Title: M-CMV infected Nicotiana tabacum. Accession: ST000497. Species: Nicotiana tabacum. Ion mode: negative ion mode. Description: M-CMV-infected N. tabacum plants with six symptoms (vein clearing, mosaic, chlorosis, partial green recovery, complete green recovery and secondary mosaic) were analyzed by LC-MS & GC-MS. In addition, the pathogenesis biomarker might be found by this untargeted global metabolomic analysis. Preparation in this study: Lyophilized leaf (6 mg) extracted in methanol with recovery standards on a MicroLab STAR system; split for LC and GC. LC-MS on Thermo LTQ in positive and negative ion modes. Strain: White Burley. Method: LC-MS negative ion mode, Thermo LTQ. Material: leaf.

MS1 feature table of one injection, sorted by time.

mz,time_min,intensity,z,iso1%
236.8,4.25,1.8e3,-,-
376.3,4.25,1.3e3,-,-
887.0,4.25,1.3e3,-,-
562.5,4.25,1.1e3,-,-
377.1,4.25,9.2e2,-,-
513.1,4.25,9.1e2,-,-
831.4,4.25,8.9e2,1,48
818.6,4.25,8.9e2,-,-
488.3,4.25,8.4e2,-,-
606.9,4.25,7.6e2,-,-
819.3,4.25,4.2e3,1,39
449.2,4.25,2.3e3,-,-
645.2,4.25,2.0e3,1,40
366.3,4.25,1.3e3,-,-
535.5,4.25,1.3e3,-,-
368.7,4.25,1.0e3,-,-
495.3,4.25,9.9e2,-,-
539.9,4.25,8.2e2,-,-
403.3,4.26,2.6e3,-,-
334.9,4.26,1.4e3,-,-
660.5,4.26,7.6e2,-,-
341.0,4.27,3.5e3,1,18
222.9,4.27,3.1e3,-,-
833.4,4.27,1.6e3,-,-
272.4,4.27,1.3e3,-,-
499.1,4.27,1.2e3,-,-
683.5,4.27,1.1e3,1,42
224.0,4.27,8.5e2,-,-
331.2,4.27,7.9e2,-,-
173.1,4.28,5.1e3,-,-
325.2,4.28,3.7e3,-,-
356.5,4.28,2.1e3,-,-
160.4,4.29,4.4e3,-,-
551.0,4.29,2.0e3,1,25
689.4,4.29,2.0e3,1,41
807.3,4.29,1.6e3,-,-
661.4,4.29,8.2e2,-,-
498.5,4.29,8.2e2,-,-
313.3,4.29,7.7e2,-,-
650.6,4.29,7.3e2,-,-
